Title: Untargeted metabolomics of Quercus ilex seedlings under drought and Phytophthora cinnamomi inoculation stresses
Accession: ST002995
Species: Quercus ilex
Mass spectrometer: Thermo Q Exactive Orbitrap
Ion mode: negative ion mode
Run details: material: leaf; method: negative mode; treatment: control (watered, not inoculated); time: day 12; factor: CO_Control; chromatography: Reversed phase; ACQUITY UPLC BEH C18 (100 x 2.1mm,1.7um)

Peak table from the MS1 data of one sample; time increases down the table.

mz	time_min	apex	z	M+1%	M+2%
517.0961	4.63	1.5e6	1	24	-
407.1170	4.63	1.4e6	1	13	-
177.0192	4.63	8.2e5	-	-	-
325.0928	4.64	3.3e6	1	17	-
351.1295	4.64	1.3e6	1	17	-
189.0768	4.64	9.6e5	-	-	-
569.1144	4.64	8.9e5	1	23	-
397.1350	4.64	6.4e6	1	17	4
91.0036	4.64	5.6e6	-	-	-
399.0356	4.64	2.6e6	1	22	-
451.1264	4.64	1.2e6	1	34	-
405.1189	4.64	1.0e6	1	21	-
465.1223	4.64	8.2e5	1	15	-
361.0930	4.65	2.3e6	1	21	-
865.1984	4.65	2.1e6	1	47	18
553.1539	4.65	1.5e6	1	24	-
491.1464	4.65	7.8e5	-	-	-
471.1719	4.65	5.1e6	1	20	-
453.2351	4.65	1.8e6	1	21	-
569.1698	4.65	1.4e6	1	23	-
433.1715	4.65	9.3e5	1	18	-
480.0914	4.65	8.0e5	-	-	-
435.1296	4.66	2.8e6	1	26	-
477.1381	4.66	2.6e6	1	22	-
415.1376	4.66	1.5e6	1	23	41
315.1198	4.66	1.0e6	1	19	-
481.1350	4.66	8.7e5	1	25	-
206.0822	4.66	8.3e5	-	-	-
471.1511	4.66	8.2e5	1	25	-
379.1607	4.66	3.9e6	1	17	-
493.1540	4.66	3.8e6	1	18	-
377.1815	4.66	1.1e6	1	20	-
333.1376	4.66	1.0e6	1	14	-
439.0860	4.66	9.4e5	1	19	59
515.1537	4.66	8.5e5	1	21	20
531.1691	4.66	8.2e5	1	26	-
107.0502	4.67	2.8e6	1	7	-
503.1902	4.67	3.6e6	1	18	-
519.2056	4.67	3.4e6	1	24	-
591.1872	4.67	2.2e6	1	30	-
441.1895	4.67	1.3e6	1	20	28
322.0931	4.67	1.2e6	1	23	-
879.2145	4.67	9.3e5	1	56	-
527.0647	4.68	5.6e6	2	50	-
373.1502	4.68	4.2e6	1	18	-
110.9758	4.68	1.8e6	-	-	-
495.2084	4.68	1.3e6	1	25	-
421.1118	4.69	2.4e6	1	16	-
431.1195	4.69	8.6e5	-	-	-
391.1222	4.70	2.4e6	1	17	-
387.1296	4.70	1.5e6	1	18	-
461.1651	4.70	9.3e5	1	21	-
543.1929	4.70	3.3e6	1	27	7
265.0751	4.71	7.1e6	1	10	4
577.1341	4.71	1.1e6	1	23	-
225.0768	4.71	3.2e6	1	13	-
627.2294	4.71	1.2e6	-	-	-
555.1716	4.71	1.1e6	1	31	-
157.0505	4.72	2.5e6	1	8	-
261.1343	4.72	3.1e6	1	13	-
395.1922	4.73	3.1e6	1	18	-
679.2026	4.73	1.1e6	1	32	-
329.0877	4.73	6.7e6	1	15	3
523.1454	4.73	5.5e6	1	24	5
525.2189	4.73	1.1e6	1	28	-
533.1872	4.73	9.8e5	1	28	-
427.0646	4.73	9.7e5	1	16	-
637.1384	4.73	9.5e5	1	29	-
545.1665	4.73	8.2e5	-	-	-
409.0598	4.74	2.9e6	1	20	6
443.0806	4.74	2.9e6	1	18	-
397.1350	4.74	3.8e6	1	18	-
293.1243	4.74	1.5e6	1	20	-
465.1225	4.74	8.6e5	-	-	-
78.9590	4.75	2.7e6	-	-	-
399.0928	4.75	9.4e5	1	21	-
398.0882	4.75	8.5e5	-	-	-
523.2030	4.75	3.1e6	1	26	-
112.9816	4.75	2.4e6	-	-	-
443.1558	4.76	7.7e6	1	23	3
609.1460	4.76	1.2e6	1	32	19
221.0819	4.76	9.7e5	1	13	-
407.0983	4.76	3.5e6	1	19	-
110.9758	4.76	1.8e6	-	-	-
194.9464	4.76	1.4e6	-	-	-
329.0675	4.76	8.2e5	-	-	-
373.0927	4.76	8.1e5	1	20	-
447.1508	4.77	4.0e6	1	21	-
621.1976	4.77	9.0e5	1	35	-
541.1924	4.78	4.9e6	1	28	-
627.2293	4.78	2.8e6	1	34	8
587.1979	4.78	2.5e6	1	33	-
417.1402	4.78	2.0e6	1	21	-
473.1664	4.78	1.6e6	1	26	-
430.0778	4.78	1.2e6	1	26	-
475.1823	4.78	9.0e5	1	23	-
521.1870	4.78	8.6e5	1	29	-
315.1197	4.78	8.3e5	1	13	-
639.1694	4.78	8.7e5	1	26	-
555.2082	4.78	8.5e5	1	30	-
216.9283	4.79	8.3e5	-	-	-
377.1815	4.79	2.4e6	1	21	-
407.1346	4.79	1.3e6	1	24	-
595.0938	4.79	1.1e6	1	26	24
535.2030	4.79	7.8e5	1	24	-
112.9816	4.80	2.7e6	-	-	-
413.0700	4.80	2.2e6	1	17	-
465.1038	4.80	1.9e6	1	22	-
347.1345	4.80	1.3e6	1	19	-
345.0826	4.80	8.8e5	1	17	-
561.1400	4.80	2.9e6	1	31	7
299.0771	4.80	1.5e6	1	15	-
509.2235	4.80	1.1e6	1	24	-
135.0451	4.80	1.0e6	-	-	-
525.1977	4.80	9.0e5	1	35	-
395.0957	4.81	4.3e6	1	18	3
385.1139	4.81	4.2e6	1	20	4
655.2243	4.81	7.9e5	1	34	-
425.0855	4.82	3.6e6	1	17	5
441.1014	4.82	1.7e6	1	22	-
403.1608	4.82	5.3e6	1	21	3
729.1458	4.82	2.5e6	1	45	12
567.1694	4.82	1.3e6	1	20	-
373.1501	4.82	1.2e6	1	24	-
419.1560	4.82	9.9e5	1	16	-
593.1301	4.82	7.9e5	1	35	-
407.1094	4.83	4.5e6	1	20	4
431.1921	4.83	2.5e6	1	26	-
395.1921	4.83	1.7e6	-	-	-
583.1848	4.83	1.2e6	-	-	-
471.1491	4.83	9.8e5	1	24	-
397.1349	4.83	6.1e6	1	16	4
465.1223	4.83	2.4e6	1	18	-
110.9757	4.83	2.0e6	-	-	-
351.1294	4.83	1.7e6	1	15	-
189.0768	4.83	1.7e6	1	8	-
449.1067	4.83	9.4e5	-	-	-
521.2027	4.84	6.3e6	1	31	-
411.1871	4.84	1.8e6	1	23	-
543.1927	4.84	1.6e6	1	21	-
583.2035	4.84	1.3e6	1	32	-
509.1505	4.84	9.8e5	1	22	-
567.2090	4.84	2.1e6	1	31	-
491.1771	4.84	2.0e6	1	25	-
172.0979	4.84	1.7e6	-	-	-
321.1090	4.84	7.9e5	1	16	-
571.2032	4.85	2.4e6	1	31	7
617.1299	4.85	1.4e6	1	35	11
447.1507	4.85	1.1e6	1	22	-
265.0754	4.85	9.0e5	-	-	-
343.1396	4.86	1.5e6	1	19	-
287.0561	4.86	5.7e6	1	17	-
387.1660	4.86	2.3e6	1	21	-
401.0488	4.86	1.1e6	1	21	-
523.2030	4.87	7.5e6	1	22	-
391.1609	4.87	2.0e6	1	18	-
473.1663	4.87	1.3e6	1	22	-
677.0599	4.87	1.1e6	2	65	-
591.1904	4.87	7.9e5	1	22	-
675.2082	4.87	1.2e6	1	36	12
545.2085	4.88	2.3e6	1	25	-
523.1454	4.88	2.6e6	1	28	-
198.9363	4.88	1.2e6	-	-	-
373.0926	4.88	9.7e5	1	24	-
583.1823	4.89	2.1e6	1	33	-
495.1148	4.89	1.7e6	1	22	-
393.1766	4.89	4.3e6	-	-	-
427.1819	4.89	2.3e6	1	20	-
565.1674	4.89	1.3e6	1	28	-
595.0939	4.89	8.7e5	1	29	-
199.0587	4.90	3.7e6	1	8	-
229.0480	4.90	1.2e6	-	-	-
379.1145	4.90	8.1e5	-	-	-
639.1697	4.90	1.8e6	1	32	-
439.1067	4.90	1.5e6	1	23	12
251.0301	4.90	8.8e5	-	-	-
587.1980	4.91	5.6e6	1	30	7
403.1608	4.91	2.9e6	1	21	-
609.1801	4.91	1.4e6	1	27	-
413.1453	4.91	1.2e6	1	24	-
471.1486	4.91	1.1e6	1	23	-
627.1719	4.91	1.0e6	1	35	-
655.1857	4.91	9.7e5	1	33	-
539.1768	4.91	5.8e6	1	28	-
327.1084	4.91	2.3e6	1	19	-
405.1301	4.91	2.1e6	1	20	6
400.1512	4.91	9.1e5	1	21	-
557.1485	4.92	3.2e6	1	28	-
525.2185	4.92	2.9e6	1	24	-
609.1092	4.92	2.8e6	1	26	9
489.1616	4.92	2.1e6	1	25	-
471.1719	4.92	1.7e6	1	21	38
467.2135	4.92	1.1e6	1	21	-
377.1816	4.92	4.2e6	1	19	-
433.2084	4.92	2.3e6	1	20	-
527.1981	4.92	1.8e6	-	-	-
360.1088	4.92	1.5e6	1	28	-
511.1428	4.92	9.9e5	1	21	-
430.0779	4.92	7.9e5	1	25	-
351.1294	4.93	1.9e6	1	18	-
444.1305	4.93	1.2e6	1	24	-
287.0673	4.93	2.3e6	1	16	-
525.1611	4.93	1.2e6	1	31	-
483.1149	4.93	9.6e5	1	26	-
501.1985	4.93	8.5e5	1	33	72
305.1604	4.93	8.4e5	1	14	-
91.0036	4.94	6.1e6	-	-	-
571.2031	4.94	2.9e6	1	29	7
519.2058	4.94	1.2e6	1	23	-
451.2185	4.94	7.5e6	1	22	4
485.1779	4.94	2.5e6	1	27	-
271.1187	4.95	1.7e6	1	16	-
493.1927	4.96	7.4e6	1	24	4
113.9888	4.96	7.0e6	-	-	-
307.0856	4.96	4.5e6	1	12	-
357.1189	4.96	3.7e6	1	16	-
112.9818	4.96	2.3e6	-	-	-
439.1824	4.96	8.8e5	1	21	-
531.0387	4.96	1.5e6	1	27	-
555.0750	4.96	8.0e5	1	34	-
441.0825	4.97	6.2e6	1	26	5
927.1108	4.97	2.3e6	1	50	18
91.0036	4.97	6.2e6	-	-	-
391.1034	4.97	5.6e6	1	21	4
631.0937	4.97	5.0e6	1	32	8
467.1195	4.97	9.6e5	1	26	-
517.2649	4.98	5.8e6	1	31	6
407.1095	4.98	3.7e6	1	19	4
201.1131	4.98	2.1e6	1	11	-
505.0968	4.98	1.4e6	1	22	-
181.0506	4.98	9.9e5	-	-	-
437.1087	4.98	8.8e5	1	25	-
569.1877	4.98	8.0e5	1	35	-
261.1342	4.98	3.1e6	1	12	-
551.1510	4.98	2.4e6	1	21	-
497.1696	4.98	2.2e6	1	25	-
551.1973	4.98	1.0e6	1	24	-
471.1714	4.98	9.5e5	1	18	-
107.8000	4.98	8.0e5	-	-	-
448.1821	4.99	4.4e6	1	23	5
112.9882	4.99	4.2e6	-	-	-
817.3862	4.99	4.1e6	1	44	14
503.1226	4.99	3.5e6	1	29	7
485.1878	4.99	3.4e6	1	21	-
517.1378	4.99	2.2e6	1	33	-
281.1393	4.99	2.4e6	1	21	-
439.1459	4.99	1.1e6	1	23	-
537.1737	5.00	1.3e6	1	31	-
267.0907	5.00	1.1e6	-	-	-
530.1086	5.00	9.1e5	-	-	-
529.2500	5.00	8.7e5	1	23	-
553.1560	5.00	4.7e6	1	28	6
451.1243	5.00	3.7e6	1	22	-
503.2110	5.00	2.9e6	1	21	-
481.1715	5.00	2.2e6	1	28	-
110.9757	5.00	2.0e6	-	-	-
495.1508	5.00	1.7e6	1	21	-
287.1499	5.00	1.6e6	1	14	-
444.1588	5.00	1.4e6	1	18	-
289.1656	5.00	1.3e6	-	-	-
487.1956	5.00	1.0e6	1	26	-
338.1243	5.00	9.4e5	-	-	-
537.2176	5.00	9.0e5	1	28	-
523.1457	5.01	1.2e6	1	23	-
407.0620	5.01	1.9e6	1	23	-
565.1171	5.01	9.1e5	1	26	-
539.1767	5.02	7.3e6	1	29	5
405.1302	5.02	6.2e6	1	20	3
523.1817	5.02	2.1e6	1	31	-
509.2235	5.02	1.4e6	1	26	-
285.0979	5.02	9.0e5	-	-	-
637.1537	5.02	7.9e5	1	32	-
239.0924	5.02	7.2e6	1	14	-
361.1404	5.02	3.5e6	1	18	-
391.1610	5.02	1.7e6	1	19	-
413.1453	5.02	1.1e6	-	-	-
475.1331	5.02	9.6e5	1	29	14
407.1461	5.02	9.0e5	1	27	-
464.0963	5.02	8.9e5	-	-	-
444.1299	5.02	8.2e5	-	-	-
434.1064	5.02	8.0e5	1	20	-
119.0501	5.03	4.2e6	1	10	-
305.0301	5.03	1.7e6	1	16	-
197.0454	5.03	1.3e6	-	-	-
403.1607	5.03	1.1e6	1	18	-
613.1923	5.04	4.2e6	1	36	8
567.1694	5.04	3.6e6	1	22	-
395.1921	5.04	1.5e6	1	20	-
311.0383	5.04	1.4e6	-	-	-
357.1189	5.04	1.2e6	1	22	14
509.0698	5.04	1.0e6	1	31	-
583.1853	5.04	5.6e6	1	24	6
555.0753	5.04	5.5e6	1	27	5
469.1927	5.04	2.2e6	1	24	-
539.0596	5.04	2.2e6	1	27	7
477.0594	5.04	1.8e6	1	28	30
339.1293	5.04	1.5e6	1	16	-
505.1701	5.04	1.4e6	1	21	-
91.0036	5.05	6.0e6	-	-	-
385.1138	5.05	4.3e6	1	18	-
571.2028	5.05	2.8e6	1	27	7
507.2073	5.05	1.1e6	-	-	-
525.1973	5.06	3.9e6	1	27	7
491.1538	5.06	3.7e6	1	22	-
525.2186	5.06	3.6e6	1	24	-
112.9816	5.06	2.6e6	-	-	-
507.1689	5.06	5.0e6	1	23	5
112.9814	5.06	2.2e6	-	-	-
429.1530	5.06	1.9e6	1	21	32
841.2980	5.06	1.2e6	1	33	-
813.1883	5.06	1.2e6	1	49	-
765.2821	5.07	2.0e6	1	34	11
379.1143	5.07	1.9e6	1	18	-
439.0857	5.07	7.7e6	1	20	-
469.0752	5.07	5.9e6	1	18	-
743.2039	5.07	2.3e6	1	37	12
485.0913	5.07	2.0e6	1	26	-
485.1881	5.07	1.5e6	1	18	33
491.0574	5.07	1.3e6	1	20	-
507.0727	5.07	1.0e6	1	20	-
521.1765	5.07	9.9e5	1	29	-
471.0233	5.07	9.4e5	1	22	-
121.0295	5.07	7.9e5	-	-	-
443.1556	5.08	3.0e6	1	20	-
161.0243	5.08	1.2e6	-	-	-
429.0826	5.08	1.4e6	1	21	-
465.1977	5.08	1.2e6	1	24	-
553.2135	5.09	1.1e6	1	30	70
323.1246	5.09	1.6e6	1	17	-
759.3081	5.09	1.1e6	1	37	-
483.1638	5.09	1.1e6	1	26	-
375.1658	5.09	1.0e6	-	-	-
527.2345	5.09	9.6e5	-	-	-
473.1662	5.09	9.6e5	1	25	-
499.1798	5.10	3.4e6	1	23	-
423.1786	5.10	1.8e6	1	23	37
601.2135	5.10	1.3e6	1	36	-
567.2080	5.10	1.0e6	1	32	-
319.0933	5.10	7.9e5	1	20	-
485.1797	5.10	2.5e6	1	21	-
413.1452	5.10	1.3e6	1	25	-
689.1272	5.10	7.8e5	1	31	-
451.2184	5.11	2.1e6	1	29	-
409.1501	5.11	7.9e5	-	-	-
91.0036	5.12	6.4e6	-	-	-
293.1006	5.12	1.3e6	1	12	-
451.1033	5.12	1.1e6	1	32	-
369.1187	5.12	8.8e5	1	17	-
537.2184	5.12	8.8e5	1	26	-
444.1299	5.12	8.3e5	-	-	-
427.1817	5.12	3.9e6	1	17	-
112.9897	5.12	2.4e6	-	-	-
479.1195	5.12	1.5e6	1	32	-
553.1927	5.12	1.3e6	1	28	-
381.1762	5.12	7.8e5	1	23	-
110.9757	5.13	2.2e6	-	-	-
495.1507	5.13	1.3e6	1	24	-
339.1058	5.13	9.2e5	1	14	-
100.9335	5.13	5.1e6	-	-	-
585.2185	5.13	1.7e6	1	38	-
338.0880	5.13	1.4e6	1	19	-
495.1697	5.13	1.0e6	1	18	-
615.2449	5.13	8.5e5	-	-	-
627.2290	5.14	4.8e6	1	34	8
495.2083	5.14	4.7e6	1	23	-
529.1533	5.14	4.4e6	1	26	5
513.1374	5.14	2.5e6	1	24	-
581.2229	5.14	2.3e6	1	31	8
451.1376	5.14	1.5e6	1	18	26
161.0818	5.14	1.1e6	-	-	-
452.1196	5.15	1.8e6	1	15	-
521.0732	5.15	9.7e5	1	31	-
825.2611	5.15	9.0e5	1	47	-
227.0709	5.15	7.2e6	1	16	-
206.0821	5.15	5.1e6	1	12	-
775.2451	5.15	2.4e6	1	41	12
525.2182	5.15	1.8e6	1	31	-
507.0593	5.15	1.5e6	1	34	-
457.1113	5.15	8.1e5	1	23	-
100.9335	5.16	5.8e6	-	-	-
425.1008	5.16	5.0e6	1	23	34
453.1013	5.16	3.0e6	1	23	-
110.9757	5.16	2.4e6	-	-	-
483.0909	5.16	1.8e6	1	28	-
477.1034	5.16	1.5e6	1	25	-
555.0887	5.16	1.2e6	1	28	-
657.2397	5.16	1.0e6	1	35	-
415.1122	5.17	1.7e6	1	26	-
521.1772	5.17	4.9e6	1	27	-
487.1950	5.17	4.7e6	1	23	6
425.1947	5.17	3.6e6	1	21	21
441.1610	5.17	3.1e6	1	21	-
465.1034	5.17	2.4e6	1	22	-
567.2655	5.17	1.7e6	1	30	-
182.0820	5.17	1.2e6	-	-	-
452.2135	5.17	1.1e6	1	15	-
477.0681	5.18	1.3e6	1	20	-
511.2393	5.18	1.1e6	1	28	-
493.1349	5.18	1.8e6	1	29	-
337.0930	5.18	1.2e6	1	18	-
